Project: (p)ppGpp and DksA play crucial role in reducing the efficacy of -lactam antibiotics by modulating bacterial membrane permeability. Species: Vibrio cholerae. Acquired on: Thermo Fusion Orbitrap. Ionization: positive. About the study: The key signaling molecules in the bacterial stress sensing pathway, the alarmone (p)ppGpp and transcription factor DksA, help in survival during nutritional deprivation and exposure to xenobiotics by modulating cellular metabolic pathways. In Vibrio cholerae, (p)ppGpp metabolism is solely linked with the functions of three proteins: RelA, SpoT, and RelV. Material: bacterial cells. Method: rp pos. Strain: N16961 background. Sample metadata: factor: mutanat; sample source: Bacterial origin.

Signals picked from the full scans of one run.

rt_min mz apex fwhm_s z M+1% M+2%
6.16 225.1097 3.5e3 12 - - -
6.19 336.1919 7.9e3 11 - - -
6.19 173.0805 7.1e3 20 - - -
6.19 375.0953 5.4e3 14 - - -
6.19 165.1387 5.0e3 46 - - -
6.19 131.9615 4.2e3 11 - - -
6.22 205.0859 1.5e4 445 - - -
6.22 426.9010 1.2e4 7 - - -
6.22 639.3463 8.2e3 7 - - -
6.22 285.2789 5.0e3 12 - - -
6.22 199.0941 4.3e3 30 - - -
6.22 520.1394 4.3e3 16 - - -
6.22 203.1067 3.6e3 21 - - -
6.25 388.8358 2.6e4 20 3 52 -
6.25 465.7031 2.4e4 7 - - -
6.25 346.2338 2.0e4 7 - - -
6.25 459.2765 1.3e4 12 2 45 -
6.25 561.2878 1.0e4 9 - - -
6.25 157.0859 9.6e3 282 - - -
6.25 215.0890 9.5e3 12 - - -
6.25 426.5667 9.1e3 11 - - -
6.25 385.2446 8.2e3 11 - - -
6.25 225.1851 6.6e3 94 - - -
6.25 95.0605 5.4e3 37 - - -
6.25 201.1122 3.9e3 11 - - -
6.28 198.9849 2.5e4 213 - - -
6.28 153.0339 2.3e4 225 - - -
6.28 373.0379 2.1e4 9 - - -
6.28 368.0825 1.1e4 7 - - -
6.28 306.2429 5.2e3 28 - - -
6.28 292.2201 3.9e3 14 - - -
6.31 422.2323 1.7e4 5 - - -
6.31 334.1762 7.0e3 16 - - -
6.31 189.0159 6.9e3 7 - - -
6.31 151.0753 6.9e3 14 - - -
6.31 394.3470 6.1e3 117 - - -
6.31 129.0546 6.0e3 50 - - -
6.31 307.1905 5.5e3 53 - - -
6.31 153.0068 4.7e3 9 - - -
6.33 457.7509 1.7e4 7 - - -
6.33 448.5764 1.2e4 27 - - -
6.33 175.1112 5.0e3 16 - - -
6.33 206.0669 4.4e3 28 - - -
6.36 389.2396 2.7e4 7 - - -
6.36 429.2346 1.7e4 9 - - -
6.36 271.1709 1.1e4 7 - - -
6.36 76.0395 5.5e3 20 - - -
6.36 137.0296 5.2e3 16 - - -
6.36 176.9845 5.0e3 27 - - -
6.36 112.0839 4.7e3 18 - - -
6.36 279.2724 3.7e3 11 - - -
6.36 332.2878 3.6e3 18 - - -
6.39 148.9758 2.7e4 14 - - -
6.39 181.0711 7.7e3 236 - - -
6.39 146.0812 6.6e3 51 - - -
6.39 282.2792 6.5e3 71 - - -
6.39 169.0472 4.7e3 19 - - -
6.39 239.0890 4.6e3 28 - - -
6.39 250.2013 4.3e3 11 - - -
6.42 508.2748 2.0e4 7 - - -
6.42 215.1642 1.4e4 286 - - -
6.42 277.2651 1.1e4 362 - - -
6.42 215.0663 4.7e3 32 - - -
6.42 105.0398 4.7e3 37 - - -
6.42 141.0659 4.2e3 11 - - -
6.45 383.5524 9.4e3 11 3 61 -
6.45 461.2080 8.7e3 5 - - -
6.45 164.9787 4.9e3 25 - - -
6.45 143.9969 4.2e3 18 - - -
6.45 217.0319 4.0e3 27 - - -
6.48 148.9757 2.6e4 12 - - -
6.48 543.7934 2.5e4 7 2 60 -
6.48 402.1984 2.4e4 5 - - -
6.48 316.2232 2.2e4 9 - - -
6.48 417.2344 2.2e4 9 - - -
6.48 173.0809 1.0e4 9 - - -
6.48 531.3034 9.1e3 9 2 83 -
6.48 173.1536 4.0e3 14 - - -
6.48 209.1151 3.9e3 16 - - -
6.51 595.8245 4.2e4 12 2 98 -
6.51 169.0860 1.2e4 39 - - -
6.51 273.0945 1.1e4 7 - - -
6.51 191.0679 6.5e3 19 - - -
6.54 514.2207 2.2e4 7 - - -
6.54 343.1495 2.0e4 7 - - -
6.54 502.2656 1.0e4 9 - - -
6.54 135.0233 9.0e3 227 - - -
6.54 159.0652 7.1e3 167 - - -
6.54 243.2319 5.3e3 46 - - -
6.54 154.9558 4.6e3 41 - - -
6.57 349.1833 4.5e4 5 - - -
6.57 344.2280 4.1e4 7 - - -
6.57 327.2014 3.0e4 7 - - -
6.57 225.1824 9.7e3 255 - - -
6.57 387.2603 7.1e3 12 - - -
6.57 151.0752 6.2e3 14 - - -
6.57 302.1444 5.1e3 25 - - -
6.60 162.9914 4.0e4 25 - - -
6.60 360.2130 2.8e4 9 - - -
6.60 521.7803 1.6e4 7 - - -
6.60 377.1419 1.5e4 7 - - -
6.60 223.2057 1.3e4 445 - - -
6.60 394.1974 8.2e3 7 - - -
6.60 136.0758 5.7e3 94 - - -
6.60 197.1149 5.1e3 59 - - -
6.60 218.1831 5.1e3 16 - - -
6.60 255.1955 5.0e3 23 - - -
6.60 110.0601 4.0e3 9 - - -
6.63 677.8412 2.5e4 7 - - -
6.63 120.9809 1.6e4 181 - - -
6.63 455.4072 7.7e3 193 - - -
6.63 136.1050 5.7e3 158 - - -
6.63 193.0288 4.4e3 34 - - -
6.63 187.0714 4.2e3 44 - - -
6.63 305.2517 3.9e3 14 - - -
6.63 430.0881 3.7e3 12 - - -
6.66 100.1122 6.7e3 96 - - -
6.66 151.1482 6.5e3 126 - - -
6.66 223.0961 4.3e3 32 - - -
6.66 213.0006 3.5e3 21 - - -
6.69 126.0551 5.8e3 50 - - -
6.69 159.9692 5.1e3 23 - - -
6.69 220.1777 4.5e3 30 - - -
6.69 392.2877 4.0e3 9 - - -
6.72 332.2181 3.3e4 7 - - -
6.72 651.7891 2.5e4 7 2 50 -
6.72 141.0910 1.3e4 14 - - -
6.72 307.7156 8.9e3 9 - - -
6.72 503.5952 8.7e3 7 - - -
6.72 203.1795 7.9e3 137 - - -
6.72 473.2244 7.3e3 7 - - -
6.72 172.1414 6.7e3 58 - - -
6.72 151.9746 5.3e3 67 - - -
6.72 128.1071 5.1e3 87 - - -
6.72 171.0634 4.8e3 34 - - -
6.72 125.1326 4.6e3 12 - - -
6.72 181.0838 4.3e3 82 - - -
6.75 151.0754 7.9e3 25 - - -
6.75 183.0628 6.2e3 12 - - -
6.75 165.0523 6.1e3 41 - - -
6.75 86.0966 4.5e3 7 - - -
6.78 675.3294 1.8e4 5 - - -
6.78 143.0703 1.7e4 92 - - -
6.78 165.0910 1.5e4 30 - - -
6.78 486.2924 7.8e3 16 - - -
6.78 116.1071 7.2e3 140 - - -
6.78 265.2526 6.8e3 128 - - -
6.78 153.0069 5.5e3 69 - - -
6.78 241.1799 5.4e3 23 - - -
6.78 150.0059 5.0e3 9 - - -
6.78 229.1436 3.9e3 9 - - -
6.81 171.0993 2.4e4 11 - - -
6.81 88.0839 6.2e3 41 - - -
6.81 359.2106 5.8e3 16 - - -
6.81 209.0785 5.1e3 12 - - -
6.81 502.2509 4.5e3 7 - - -
6.84 477.1463 2.9e4 293 - - -
6.84 392.2180 1.6e4 9 - - -
6.84 401.2761 1.3e4 7 - - -
6.84 163.0605 7.6e3 261 - - -
6.84 167.0680 6.7e3 89 - - -
6.84 201.1122 4.9e3 23 - - -
6.84 110.1047 4.8e3 19 - - -
6.84 263.1390 4.4e3 27 - - -
6.87 707.8625 2.3e4 7 2 70 -
6.87 197.1172 3.9e3 27 - - -
6.90 346.1974 2.8e4 12 - - -
6.90 125.0598 1.6e4 216 - - -
6.90 195.0993 6.9e3 106 - - -
6.90 302.2076 6.8e3 25 - - -
6.90 281.2476 6.4e3 9 - - -
6.90 165.1274 5.8e3 27 - - -
6.90 237.1852 5.5e3 59 - - -
6.90 280.0968 5.1e3 28 - - -
6.90 313.1986 4.1e3 14 - - -
6.93 657.3932 2.8e4 5 - - -
6.93 458.2976 9.9e3 11 - - -
6.93 255.1721 9.7e3 254 - - -
6.93 613.2834 6.4e3 9 - - -
6.93 225.0605 4.2e3 9 - - -
6.93 158.1257 4.0e3 18 - - -
6.95 531.2127 2.7e4 7 - - -
6.95 513.7647 2.4e4 5 - - -
6.95 677.3564 1.3e4 11 2 91 -
6.95 112.1203 9.9e3 280 - - -
6.95 468.1020 8.1e3 243 - - -
6.95 205.1224 6.4e3 156 - - -
6.95 195.0628 6.3e3 14 - - -
6.95 469.0991 6.3e3 66 - - -
6.95 243.1956 5.2e3 12 - - -
6.95 175.1117 4.4e3 11 - - -
6.98 518.2823 4.7e4 11 1 23 -
6.98 359.2290 3.0e4 7 - - -
6.98 433.7347 2.3e4 5 - - -
6.98 135.0441 1.4e4 14 - - -
6.98 488.2717 1.3e4 16 - - -
6.98 173.0805 9.5e3 35 - - -
6.98 157.0261 6.3e3 9 - - -
6.98 227.1643 5.2e3 48 - - -
6.98 168.0080 4.7e3 25 - - -
7.01 445.5737 4.6e4 9 3 68 -
7.01 711.3729 2.8e4 7 2 80 -
7.01 137.0296 4.6e3 28 - - -
7.04 245.1860 5.0e4 7 - - -
7.04 162.9914 4.8e4 21 - - -
7.04 533.7255 4.6e4 7 - - -
7.04 394.1974 2.0e4 7 - - -
7.04 169.1223 1.6e4 229 - - -
7.04 161.0122 1.1e4 202 - - -
7.04 356.0697 5.8e3 16 - - -
7.04 118.0500 5.6e3 16 - - -
7.04 153.0533 5.3e3 20 - - -
7.04 151.1482 5.1e3 34 - - -
7.04 95.0605 4.4e3 25 - - -
7.04 215.0662 4.4e3 20 - - -
7.07 551.7984 3.2e4 11 2 45 -
7.07 127.0754 2.8e4 87 - - -
7.07 502.2872 1.7e4 9 - - -
7.07 207.0992 5.9e3 12 - - -
7.07 159.9823 4.0e3 23 - - -
7.10 289.1622 3.7e4 5 - - -
7.10 137.0597 5.5e3 80 - - -
7.10 299.0794 5.0e3 23 - - -
7.10 226.1591 4.7e3 30 - - -
7.10 194.1468 4.6e3 23 - - -
7.10 166.0863 4.6e3 18 - - -
7.13 399.1277 4.8e4 5 - - -
7.13 209.1148 1.7e4 11 - - -
7.13 155.0679 1.5e4 411 - - -
7.13 342.2388 1.0e4 12 - - -
7.13 185.0807 1.0e4 7 - - -
7.13 156.1465 6.6e3 28 - - -
7.13 211.0941 6.1e3 11 - - -
7.16 467.1021 2.3e4 332 - - -
7.16 760.9071 1.8e4 7 - - -
7.16 574.2621 1.6e4 7 - - -
7.16 527.3189 1.5e4 7 - - -
7.16 417.2345 1.3e4 16 - - -
7.16 751.3759 1.0e4 7 - - -
7.16 171.1016 9.6e3 39 - - -
7.16 197.1172 5.4e3 11 - - -
7.16 179.1052 4.5e3 43 - - -
7.16 81.0172 4.2e3 32 - - -
7.19 647.3613 9.1e3 9 - - -
7.19 479.1433 7.1e3 130 - - -
7.19 193.0836 5.4e3 9 - - -
7.19 189.1638 4.1e3 12 - - -
7.22 506.2673 1.0e4 7 - - -
7.22 155.0703 5.7e3 21 - - -
7.22 216.1288 4.8e3 9 - - -
7.25 472.3494 1.2e4 7 - - -
7.25 235.0941 7.7e3 9 - - -
7.25 520.1392 5.0e3 41 - - -
7.25 131.0704 4.8e3 16 - - -
7.25 206.0669 4.8e3 20 - - -
7.25 137.0767 4.0e3 14 - - -
7.28 415.2541 3.8e4 7 - - -
7.28 357.2497 1.5e4 7 - - -
7.28 205.0119 8.6e3 169 - - -
7.28 172.1413 5.5e3 16 - - -
7.28 255.1956 5.2e3 16 - - -
7.28 171.0628 4.3e3 21 - - -
7.31 528.3031 2.8e4 5 - - -
7.31 431.2502 1.6e4 14 - - -
7.31 152.9692 4.9e3 25 - - -
7.31 289.2374 4.9e3 20 - - -
7.31 159.1380 4.8e3 18 - - -
7.31 241.1799 4.6e3 11 - - -
7.34 380.1817 3.1e4 9 - - -
7.34 451.2185 2.2e4 9 - - -
7.34 215.1431 6.4e3 12 - - -
7.34 181.0020 5.7e3 20 - - -
7.34 173.9848 5.3e3 20 - - -
7.34 149.0962 4.7e3 23 - - -
7.37 540.2900 1.9e4 7 3 114 -
7.37 185.0807 1.0e4 11 - - -
7.37 513.3035 8.1e3 7 - - -
7.37 313.1986 4.8e3 36 - - -
7.37 82.9450 4.7e3 7 - - -
7.40 213.0734 1.4e4 25 - - -
7.40 88.0839 7.6e3 82 - - -
7.40 111.0442 6.1e3 51 - - -
7.40 128.1071 5.5e3 35 - - -
7.40 281.2476 5.0e3 18 - - -
7.40 154.9557 4.8e3 27 - - -
7.40 223.0945 4.0e3 9 - - -
7.43 162.9914 4.0e4 35 - - -
7.43 129.0911 1.9e4 479 - - -
7.43 478.1462 1.2e4 263 - - -
7.43 81.0530 6.4e3 94 - - -
7.43 146.0812 5.6e3 25 - - -
7.43 187.0714 4.6e3 21 - - -
7.43 165.1274 4.6e3 21 - - -
7.43 223.1305 4.1e3 18 - - -
7.46 714.8576 3.6e4 7 2 99 -
7.46 628.9813 2.4e4 7 3 81 -
7.46 602.3394 1.8e4 9 - - -
7.46 141.0910 1.6e4 46 - - -
7.46 375.7109 1.3e4 7 - - -
7.46 173.0788 7.6e3 115 - - -
7.46 195.0646 7.2e3 21 - - -
7.46 153.0071 5.0e3 16 - - -
7.49 584.8323 2.7e4 5 - - -
7.49 334.7264 2.4e4 11 - - -
7.49 620.3144 2.1e4 5 - - -
7.49 217.0472 1.1e4 16 - - -
7.49 279.1203 7.4e3 18 - - -
7.49 437.8586 6.2e3 16 - - -
7.52 445.2657 2.1e4 12 - - -
7.52 601.3558 1.5e4 9 - - -
7.52 664.3105 1.3e4 7 - - -
7.52 417.2378 1.2e4 11 - - -
7.52 182.0812 1.1e4 9 - - -
7.52 659.8039 1.1e4 9 - - -
7.52 91.0391 9.3e3 234 - - -
7.52 596.2929 8.9e3 9 - - -
7.52 282.2792 6.4e3 41 - - -
7.52 159.1016 5.7e3 27 - - -
7.55 682.8460 4.2e4 5 2 70 -
7.55 302.2075 1.7e4 9 - - -
7.55 288.2251 8.4e3 371 - - -
7.55 93.0700 5.0e3 25 - - -
7.55 207.1591 4.7e3 51 - - -
7.55 250.9031 4.4e3 16 - - -
7.58 191.0679 1.0e4 14 - - -
7.58 431.2866 8.4e3 7 - - -
7.58 226.1591 5.6e3 20 - - -
7.58 112.0758 5.1e3 36 - - -
7.58 216.1287 5.0e3 11 - - -
7.58 179.0679 4.1e3 11 - - -
7.61 640.9481 3.2e4 5 - - -
7.61 755.3987 3.1e4 5 2 68 -
7.61 360.2130 3.1e4 14 - - -
7.61 342.2389 2.7e4 11 - - -
7.61 401.2760 1.5e4 9 - - -
7.61 594.7974 1.2e4 11 - - -
7.61 540.7879 1.2e4 7 2 79 -
7.61 169.0859 1.1e4 44 - - -
7.61 606.3384 6.3e3 16 - - -
7.64 305.2687 7.7e3 287 - - -
7.64 175.0730 7.2e3 11 - - -
7.64 265.2527 6.3e3 34 - - -
7.64 129.0547 5.5e3 12 - - -
7.66 499.5784 4.3e4 7 - - -
7.66 148.9757 2.1e4 9 - - -
7.66 803.4300 1.2e4 7 - - -
7.66 231.1703 9.4e3 7 - - -
7.66 181.0496 5.4e3 14 - - -
7.66 143.1431 5.0e3 34 - - -
7.69 262.0744 4.5e4 9 - - -
7.69 598.8357 4.3e4 5 2 66 -
7.69 284.0564 2.8e4 7 - - -
7.75 197.0784 4.5e4 7 - - -
7.75 457.2480 3.5e4 7 - - -
7.75 658.3646 3.0e4 7 - - -
7.75 374.2286 1.7e4 9 - - -
7.75 113.0190 7.1e3 163 - - -
7.75 136.0757 6.5e3 23 - - -
7.75 341.2665 5.6e3 30 - - -
7.75 115.1118 4.8e3 20 - - -
7.78 183.0628 2.9e4 7 - - -
7.78 547.3326 2.8e4 5 - - -
7.78 346.2337 2.6e4 7 - - -
7.78 578.8197 1.9e4 5 - - -
7.78 407.2577 1.8e4 5 - - -
7.78 141.0139 1.8e4 192 - - -
7.78 128.1071 6.3e3 20 - - -
7.78 79.0544 5.1e3 18 - - -
7.78 134.0380 4.6e3 30 - - -
7.81 155.0295 3.4e4 174 - - -
7.81 394.1974 2.3e4 7 - - -
7.81 760.0657 2.0e4 7 - - -
7.81 181.0835 9.6e3 60 - - -
7.81 307.1905 6.2e3 44 - - -
7.81 253.2526 6.0e3 21 - - -
7.81 145.0496 4.5e3 16 - - -
7.84 177.1121 2.9e4 11 - - -
7.84 123.0034 1.1e4 108 - - -
7.84 359.2106 7.9e3 133 - - -
7.87 674.8594 3.3e4 5 2 63 -
7.87 131.1067 1.3e4 11 - - -
7.87 473.2968 1.3e4 14 - - -
7.87 218.0280 1.1e4 21 - - -
7.87 711.3980 8.2e3 14 - - -
7.87 223.0946 5.1e3 21 - - -
7.90 630.3823 4.8e4 5 - - -
7.90 162.9914 4.3e4 14 - - -
7.90 197.0177 4.1e4 16 - - -
7.90 148.9757 2.0e4 18 - - -
7.90 193.0835 1.8e4 11 - - -
7.90 153.0911 1.6e4 170 - - -
7.90 195.0628 1.4e4 12 - - -
7.90 165.0909 1.2e4 94 - - -
7.90 137.0598 8.4e3 30 - - -
7.90 122.0094 6.7e3 20 - - -
7.93 631.6517 3.9e4 5 - - -
7.93 575.3190 3.6e4 5 - - -
7.93 611.1972 3.5e4 7 - - -
7.93 671.9009 2.6e4 5 - - -
7.93 185.1173 1.2e4 101 - - -
